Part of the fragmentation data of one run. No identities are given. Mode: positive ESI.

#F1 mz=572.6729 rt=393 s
<mz>81.0707 89.0594 133.0867 149.1344 166.0885 263.2435 284.1976 306.2084 307.2618 349.1819 437.2304 481.2647 525.2883 528.6453 569.3181 570.6631 570.9935 572.6711</mz>
<intensity>2 2 7 2 2 3 3 2 10 3 3 3 3 2 3 5 3 100</intensity>

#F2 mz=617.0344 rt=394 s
<mz>89.0609 177.1104 307.2638 331.9530 351.9609 393.9717 413.9766 415.9727 455.9860 475.9951 477.9897 540.0057 558.0146 572.6689 602.0236 614.6909 615.3658 617.0319</mz>
<intensity>5 3 7 4 3 9 5 6 6 8 18 36 13 3 3 3 3 100</intensity>

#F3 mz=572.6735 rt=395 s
<mz>95.0860 133.0843 263.2415 307.2638 308.2686 328.2258 437.2360 481.2505 525.2895 528.6484 556.5700 569.3182 570.6671 572.6719</mz>
<intensity>4 5 3 6 3 2 3 2 4 2 2 3 5 100</intensity>

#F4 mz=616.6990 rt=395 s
<mz>269.9337 307.2576 329.9568 331.9523 333.9530 351.9562 373.9646 393.9689 413.9763 415.9723 455.9859 457.9912 475.9944 477.9890 540.0085 558.0175 573.0093 616.6968</mz>
<intensity>6 7 9 19 6 8 8 21 21 16 21 11 20 37 100 29 9 65</intensity>

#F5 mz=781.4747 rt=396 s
<mz>89.0608 133.0847 177.1113 200.9521 226.9514 307.2655 308.2691 371.1665 715.4393 715.9273 778.4616 778.7869 778.9641 779.4530 781.4777</mz>
<intensity>1 2 2 1 1 10 2 1 1 1 2 1 3 4 100</intensity>

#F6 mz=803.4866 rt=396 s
<mz>133.0865 200.9512 213.1839 226.9519 307.2656 308.2640 737.4514 737.9507 738.4335 799.4843 800.4666 800.9908 801.4908 803.4861</mz>
<intensity>2 2 7 2 10 3 5 2 2 2 2 2 2 100</intensity>

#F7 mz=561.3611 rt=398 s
<mz>227.1954 371.1661 540.3168 559.3232 561.3604</mz>
<intensity>2 3 2 10 100</intensity>

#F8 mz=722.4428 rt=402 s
<mz>95.0876 226.9485 307.2622 308.2697 343.2216 344.2247 467.2024 656.4042 656.9064 657.4131 719.4265 719.9122 720.4402 722.4429</mz>
<intensity>1 1 6 1 7 1 1 6 4 2 1 1 2 100</intensity>

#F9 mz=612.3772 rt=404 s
<mz>133.0860 307.2632 308.2666 343.2211 546.3364 546.8374 555.3231 609.3694 612.3770</mz>
<intensity>1 6 1 1 1 1 1 1 100</intensity>

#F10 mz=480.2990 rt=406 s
<mz>307.2626 459.9395 460.2686 477.3106 480.3009</mz>
<intensity>31 13 14 15 100</intensity>

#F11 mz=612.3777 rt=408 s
<mz>133.0869 161.1341 200.9498 216.9237 307.2630 308.2685 403.2125 475.2963 497.3449 546.3409 546.8462 547.3412 609.3790 609.8753 610.3687 612.3765</mz>
<intensity>1 1 1 1 4 1 1 1 1 2 1 1 1 1 1 100</intensity>

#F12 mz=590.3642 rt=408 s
<mz>307.2623 308.2667 387.2487 453.3241 475.2954 519.3297 524.3243 586.3986 587.4041 588.4059 590.3638</mz>
<intensity>4 2 1 1 1 2 2 5 51 10 100</intensity>

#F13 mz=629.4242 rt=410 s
<mz>133.0845 227.2003 228.2030 626.8573 627.3523 627.4066 629.4219</mz>
<intensity>1 14 3 1 1 1 100</intensity>

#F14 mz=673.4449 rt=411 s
<mz>133.0874 227.2029 607.3652 607.8707 608.3708 609.3576 671.4223 673.4460</mz>
<intensity>2 6 8 3 1 1 2 100</intensity>

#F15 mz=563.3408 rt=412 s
<mz>89.0602 133.0864 227.2000 228.2030 563.3405</mz>
<intensity>1 1 13 2 100</intensity>

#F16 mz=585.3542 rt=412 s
<mz>133.0843 227.2008 228.2042 519.3127 519.8188 585.3537</mz>
<intensity>1 9 2 3 2 100</intensity>

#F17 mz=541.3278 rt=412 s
<mz>89.0590 227.2007 228.2038 541.3270</mz>
<intensity>1 11 2 100</intensity>

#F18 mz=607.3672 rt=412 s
<mz>133.0859 200.9475 227.2010 228.2087 307.2604 497.3002 497.8027 498.3017 505.2830 519.3133 519.8157 541.3260 541.8301 542.3320 607.3660</mz>
<intensity>1 1 9 1 1 8 4 2 1 2 1 22 14 3 100</intensity>

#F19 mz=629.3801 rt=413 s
<mz>227.2006 453.2773 497.2983 497.8053 498.3062 519.3162 519.8128 520.3203 527.7966 541.3300 541.8311 563.3422 563.8448 564.3439 629.3819</mz>
<intensity>11 3 12 7 5 35 19 8 5 8 4 29 19 6 100</intensity>

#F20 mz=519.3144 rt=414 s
<mz>177.1138 227.2000 228.2043 233.0704 239.1320 257.1436 275.1478 293.1633 409.2466 409.7486 410.2575 431.2582 453.2729 453.7753 516.7987 519.3134</mz>
<intensity>1 13 2 1 2 1 1 1 3 1 1 1 4 2 1 100</intensity>

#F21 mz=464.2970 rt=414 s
<mz>89.0598 95.0854 133.0860 227.2002 228.2041 229.2061 333.1892 377.2136 431.2586</mz>
<intensity>3 2 2 100 16 3 3 3 3</intensity>

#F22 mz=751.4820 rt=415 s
<mz>751.4825 751.8492 751.9437</mz>
<intensity>100 1 1</intensity>

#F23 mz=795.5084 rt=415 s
<mz>795.5081 795.8852</mz>
<intensity>100 1</intensity>

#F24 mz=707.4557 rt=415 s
<mz>707.4564 707.8116 707.9039</mz>
<intensity>100 1 1</intensity>

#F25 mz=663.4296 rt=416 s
<mz>463.2521 663.4301</mz>
<intensity>1 100</intensity>

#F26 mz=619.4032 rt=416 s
<mz>419.2256 619.4041</mz>
<intensity>1 100</intensity>

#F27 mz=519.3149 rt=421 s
<mz>194.9327 227.2052 487.3253 519.3144</mz>
<intensity>4 5 4 100</intensity>

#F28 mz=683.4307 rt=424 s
<mz>216.9238 227.1992 353.2627 681.4403 683.4339</mz>
<intensity>4 14 4 3 100</intensity>

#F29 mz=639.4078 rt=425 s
<mz>200.9538 227.2000 228.2012 639.4086</mz>
<intensity>4 18 4 100</intensity>

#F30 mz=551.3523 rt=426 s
<mz>90.9760 158.9633 227.2002 551.3540</mz>
<intensity>3 3 11 100</intensity>

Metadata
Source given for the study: Marine Sediment
MS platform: impact
Run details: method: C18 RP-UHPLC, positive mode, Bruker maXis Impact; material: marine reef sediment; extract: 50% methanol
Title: SEED Sediment Samples Dec 2018
